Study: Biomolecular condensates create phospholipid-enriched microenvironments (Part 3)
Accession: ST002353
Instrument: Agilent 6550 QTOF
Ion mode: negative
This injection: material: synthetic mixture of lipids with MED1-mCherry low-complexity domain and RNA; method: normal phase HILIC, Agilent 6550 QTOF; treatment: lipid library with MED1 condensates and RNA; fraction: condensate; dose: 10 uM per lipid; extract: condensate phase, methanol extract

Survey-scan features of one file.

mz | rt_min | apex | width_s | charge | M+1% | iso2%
374.897 | 8.56 | 1.2e4 | 10 | - | - | -
353.003 | 8.56 | 1.1e4 | 10 | - | - | -
284.012 | 8.56 | 1.1e4 | 16 | - | - | -
320.997 | 8.56 | 1.1e4 | 7 | - | - | -
237.113 | 8.56 | 1.1e4 | 20 | - | - | -
376.027 | 8.56 | 9.7e3 | 10 | - | - | -
149.046 | 8.56 | 9.3e3 | 5 | - | - | -
459.005 | 8.56 | 9.3e3 | 14 | - | - | -
297.158 | 8.56 | 8.5e3 | 10 | - | - | -
267.124 | 8.56 | 6.2e3 | 8 | - | - | -
287.051 | 8.58 | 2.9e4 | 8 | - | - | -
342.020 | 8.58 | 1.9e4 | 28 | - | - | -
173.958 | 8.58 | 1.9e4 | 37 | - | - | -
418.068 | 8.58 | 1.6e4 | 10 | - | - | -
330.028 | 8.58 | 1.5e4 | 10 | - | - | -
203.093 | 8.58 | 1.4e4 | 8 | - | - | -
117.928 | 8.58 | 1.3e4 | 20 | - | - | -
616.056 | 8.58 | 1.2e4 | 27 | - | - | -
303.001 | 8.58 | 1.2e4 | 4 | - | - | -
282.036 | 8.58 | 1.1e4 | 8 | - | - | -
423.013 | 8.58 | 1.0e4 | 18 | - | - | -
347.013 | 8.58 | 9.3e3 | 10 | - | - | -
337.021 | 8.58 | 9.3e3 | 8 | - | - | -
403.064 | 8.58 | 8.5e3 | 8 | - | - | -
419.077 | 8.58 | 8.1e3 | 10 | - | - | -
406.158 | 8.58 | 8.0e3 | 16 | - | - | -
314.021 | 8.58 | 6.9e3 | 5 | - | - | -
549.019 | 8.58 | 6.9e3 | 13 | - | - | -
307.118 | 8.59 | 5.0e4 | 15 | 1 | 20 | -
132.924 | 8.59 | 4.6e4 | 77 | - | - | -
243.027 | 8.59 | 4.0e4 | 7 | - | - | -
186.975 | 8.59 | 2.8e4 | 53 | - | - | -
276.044 | 8.59 | 2.6e4 | 6 | - | - | -
311.171 | 8.59 | 2.4e4 | 57 | - | - | -
746.426 | 8.59 | 1.7e4 | 6 | - | - | -
325.092 | 8.59 | 1.3e4 | 7 | - | - | -
166.016 | 8.59 | 1.3e4 | 7 | - | - | -
822.539 | 8.59 | 1.1e4 | 4 | 2 | 115 | -
168.030 | 8.59 | 1.0e4 | 6 | - | - | -
362.021 | 8.59 | 1.0e4 | 5 | - | - | -
241.005 | 8.59 | 9.9e3 | 12 | - | - | -
138.020 | 8.59 | 8.8e3 | 10 | - | - | -
427.006 | 8.59 | 8.4e3 | 6 | - | - | -
463.018 | 8.59 | 8.3e3 | 16 | - | - | -
289.093 | 8.59 | 7.5e3 | 6 | - | - | -
229.072 | 8.59 | 7.4e3 | 8 | - | - | -
384.018 | 8.59 | 7.2e3 | 6 | - | - | -
100.934 | 8.61 | 5.6e4 | 83 | - | - | -
351.220 | 8.61 | 4.1e4 | 71 | - | - | -
854.360 | 8.61 | 3.3e4 | 6 | 1 | 51 | -
325.182 | 8.61 | 2.4e4 | 50 | - | - | -
932.338 | 8.61 | 1.9e4 | 6 | 1 | 60 | -
231.009 | 8.61 | 1.8e4 | 16 | - | - | -
914.377 | 8.61 | 1.8e4 | 5 | - | - | -
182.990 | 8.61 | 1.7e4 | 7 | - | - | -
215.092 | 8.61 | 1.6e4 | 9 | - | - | -
912.519 | 8.61 | 1.3e4 | 10 | - | - | -
217.034 | 8.61 | 1.1e4 | 5 | - | - | -
208.935 | 8.61 | 1.1e4 | 4 | - | - | -
740.379 | 8.61 | 1.1e4 | 5 | - | - | -
257.139 | 8.61 | 1.0e4 | 16 | - | - | -
127.002 | 8.61 | 1.0e4 | 14 | - | - | -
340.042 | 8.61 | 9.0e3 | 8 | - | - | -
34.968 | 8.61 | 8.7e3 | 11 | - | - | -
323.115 | 8.61 | 8.3e3 | 6 | - | - | -
242.111 | 8.61 | 7.9e3 | 13 | - | - | -
281.068 | 8.61 | 7.8e3 | 8 | - | - | -
227.092 | 8.61 | 6.9e3 | 5 | - | - | -
99.009 | 8.63 | 4.9e4 | 88 | - | - | -
251.127 | 8.63 | 4.5e4 | 46 | - | - | -
131.035 | 8.63 | 3.9e4 | 67 | - | - | -
207.139 | 8.63 | 3.7e4 | 59 | - | - | -
171.102 | 8.63 | 2.9e4 | 19 | - | - | -
297.279 | 8.63 | 2.1e4 | 40 | - | - | -
189.051 | 8.63 | 1.9e4 | 9 | - | - | -
227.130 | 8.63 | 1.8e4 | 26 | - | - | -
794.395 | 8.63 | 1.6e4 | 7 | 1 | 45 | -
199.073 | 8.63 | 1.6e4 | 7 | - | - | -
226.993 | 8.63 | 1.6e4 | 10 | - | - | -
143.073 | 8.63 | 1.6e4 | 35 | - | - | -
345.146 | 8.63 | 1.5e4 | 15 | - | - | -
854.408 | 8.63 | 1.3e4 | 7 | - | - | -
353.211 | 8.63 | 1.3e4 | 27 | - | - | -
185.117 | 8.63 | 1.3e4 | 19 | - | - | -
311.295 | 8.63 | 1.1e4 | 19 | - | - | -
1339.832 | 8.63 | 1.0e4 | 5 | 1 | 70 | -
337.204 | 8.63 | 1.0e4 | 18 | - | - | -
294.092 | 8.63 | 9.6e3 | 5 | - | - | -
197.154 | 8.63 | 9.0e3 | 15 | - | - | -
103.003 | 8.63 | 8.3e3 | 17 | - | - | -
267.232 | 8.63 | 8.2e3 | 17 | - | - | -
353.342 | 8.63 | 6.2e3 | 5 | - | - | -
269.248 | 8.64 | 5.5e4 | 91 | 1 | 18 | -
766.475 | 8.64 | 4.6e4 | 7 | 2 | 82 | -
241.217 | 8.64 | 4.6e4 | 93 | 1 | 18 | -
171.139 | 8.64 | 4.1e4 | 76 | - | - | -
213.186 | 8.64 | 2.4e4 | 44 | - | - | -
185.155 | 8.64 | 2.4e4 | 37 | - | - | -
227.040 | 8.64 | 2.4e4 | 38 | - | - | -
129.056 | 8.64 | 2.2e4 | 40 | - | - | -
